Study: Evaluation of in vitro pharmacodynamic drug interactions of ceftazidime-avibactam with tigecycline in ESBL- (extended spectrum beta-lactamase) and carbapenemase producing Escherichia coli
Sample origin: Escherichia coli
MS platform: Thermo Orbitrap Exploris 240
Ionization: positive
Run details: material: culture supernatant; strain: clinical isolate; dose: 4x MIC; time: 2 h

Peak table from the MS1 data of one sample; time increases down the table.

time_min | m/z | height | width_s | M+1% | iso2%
5.32 | 217.160 | 1.1e6 | 9 | - | -
5.32 | 217.147 | 1.0e6 | 8 | - | -
5.32 | 588.359 | 8.1e5 | 19 | - | -
5.32 | 664.401 | 6.9e5 | 16 | - | -
5.32 | 497.271 | 6.6e5 | 16 | - | -
5.32 | 305.303 | 6.2e5 | 21 | - | -
5.34 | 382.244 | 4.6e6 | 19 | 26 | -
5.34 | 70.065 | 3.9e6 | 4 | - | -
5.34 | 144.102 | 2.1e6 | 15 | 10 | -
5.34 | 227.139 | 2.0e6 | 24 | - | -
5.34 | 625.391 | 9.6e5 | 13 | - | -
5.34 | 412.184 | 7.9e5 | 15 | - | -
5.35 | 171.149 | 1.3e6 | 8 | - | -
5.35 | 218.152 | 9.9e5 | 9 | - | -
5.37 | 69.070 | 4.7e6 | 4 | - | -
5.37 | 132.105 | 3.5e6 | 17 | - | -
5.37 | 302.132 | 2.8e6 | 19 | - | -
5.37 | 412.263 | 2.4e6 | 17 | 16 | -
5.37 | 424.207 | 2.0e6 | 7 | 25 | -
5.37 | 133.099 | 1.5e6 | 12 | - | -
5.37 | 293.113 | 1.2e6 | 8 | - | -
5.37 | 430.274 | 6.7e5 | 22 | - | -
5.37 | 458.206 | 6.5e5 | 12 | - | -
5.38 | 70.065 | 4.0e6 | 3 | - | -
5.38 | 132.098 | 4.0e6 | 8 | - | -
5.38 | 217.149 | 1.2e6 | 6 | - | -
5.38 | 72.079 | 1.2e6 | 14 | - | -
5.38 | 199.144 | 6.4e5 | 13 | - | -
5.40 | 691.422 | 1.4e6 | 10 | - | -
5.40 | 228.165 | 1.3e6 | 6 | - | -
5.40 | 601.391 | 1.3e6 | 10 | 31 | -
5.40 | 610.307 | 1.1e6 | 6 | - | -
5.40 | 356.218 | 8.4e5 | 16 | - | -
5.40 | 587.375 | 7.3e5 | 18 | - | -
5.41 | 638.423 | 2.8e6 | 9 | 44 | -
5.41 | 429.270 | 2.6e6 | 24 | - | -
5.41 | 115.086 | 2.4e6 | 11 | - | -
5.41 | 87.093 | 7.2e5 | 17 | - | -
5.41 | 559.380 | 6.0e5 | 6 | - | -
5.43 | 211.144 | 5.7e6 | 10 | 14 | -
5.43 | 546.349 | 4.5e6 | 12 | 28 | -
5.43 | 178.086 | 3.0e6 | 14 | - | -
5.43 | 577.337 | 1.3e6 | 9 | 38 | -
5.43 | 433.242 | 8.3e5 | 20 | - | -
5.43 | 618.323 | 7.3e5 | 10 | - | -
5.43 | 728.454 | 6.8e5 | 10 | - | -
5.44 | 479.297 | 6.7e6 | 16 | 25 | -
5.44 | 657.378 | 5.2e6 | 7 | 35 | -
5.44 | 70.065 | 4.0e6 | 10 | - | -
5.44 | 209.103 | 3.6e6 | 24 | 12 | -
5.44 | 629.386 | 2.7e6 | 8 | 34 | -
5.44 | 673.352 | 2.3e6 | 7 | 41 | 15
5.44 | 133.099 | 2.0e6 | 10 | - | -
5.44 | 182.092 | 1.9e6 | 10 | - | -
5.44 | 300.191 | 1.7e6 | 13 | 19 | -
5.44 | 257.161 | 1.7e6 | 5 | - | -
5.44 | 229.167 | 1.4e6 | 9 | - | -
5.44 | 692.425 | 6.8e5 | 11 | - | -
5.46 | 173.128 | 3.5e6 | 14 | 11 | -
5.46 | 197.128 | 1.5e6 | 20 | - | -
5.46 | 447.202 | 1.1e6 | 6 | - | -
5.46 | 228.416 | 9.9e5 | 15 | - | -
5.46 | 585.245 | 8.4e5 | 5 | - | -
5.46 | 688.308 | 7.6e5 | 4 | - | -
5.46 | 633.302 | 7.5e5 | 4 | - | -
5.46 | 228.177 | 6.9e5 | 11 | - | -
5.46 | 114.091 | 6.7e5 | 11 | - | -
5.46 | 502.208 | 6.6e5 | 6 | - | -
5.46 | 642.417 | 6.1e5 | 7 | 38 | -
5.47 | 69.070 | 7.1e6 | 6 | 7 | -
5.47 | 92.110 | 5.0e6 | 14 | - | -
5.47 | 421.160 | 1.6e6 | 10 | 24 | -
5.47 | 319.199 | 1.2e6 | 8 | - | -
5.47 | 350.147 | 8.4e5 | 7 | - | -
5.47 | 603.370 | 6.6e5 | 8 | - | -
5.49 | 164.070 | 4.3e6 | 14 | 9 | -
5.49 | 116.082 | 2.7e6 | 8 | - | -
5.49 | 453.210 | 2.3e6 | 12 | 23 | -
5.49 | 566.321 | 2.1e6 | 8 | 34 | -
5.49 | 384.158 | 2.0e6 | 8 | 18 | -
5.49 | 86.098 | 1.9e6 | 6 | - | -
5.49 | 132.081 | 1.5e6 | 6 | - | -
5.49 | 437.237 | 1.3e6 | 11 | - | -
5.49 | 667.368 | 1.2e6 | 8 | 33 | -
5.49 | 358.155 | 1.1e6 | 7 | - | -
5.49 | 285.217 | 6.5e5 | 28 | - | -
5.49 | 552.254 | 6.2e5 | 8 | - | -
5.49 | 138.115 | 6.1e5 | 11 | - | -
5.51 | 132.099 | 3.7e6 | 15 | - | -
5.51 | 612.359 | 1.7e6 | 10 | 36 | -
5.51 | 677.407 | 1.7e6 | 7 | 30 | -
5.51 | 634.343 | 1.4e6 | 12 | 41 | -
5.51 | 156.042 | 1.2e6 | 29 | - | -
5.51 | 457.264 | 6.5e5 | 8 | - | -
5.52 | 69.070 | 6.2e6 | 6 | 7 | -
5.52 | 132.065 | 1.9e6 | 38 | - | -
5.52 | 226.147 | 9.7e5 | 10 | - | -
5.54 | 233.161 | 4.1e6 | 6 | 10 | -
5.54 | 84.081 | 7.5e5 | 38 | - | -
5.54 | 417.261 | 6.5e5 | 18 | - | -
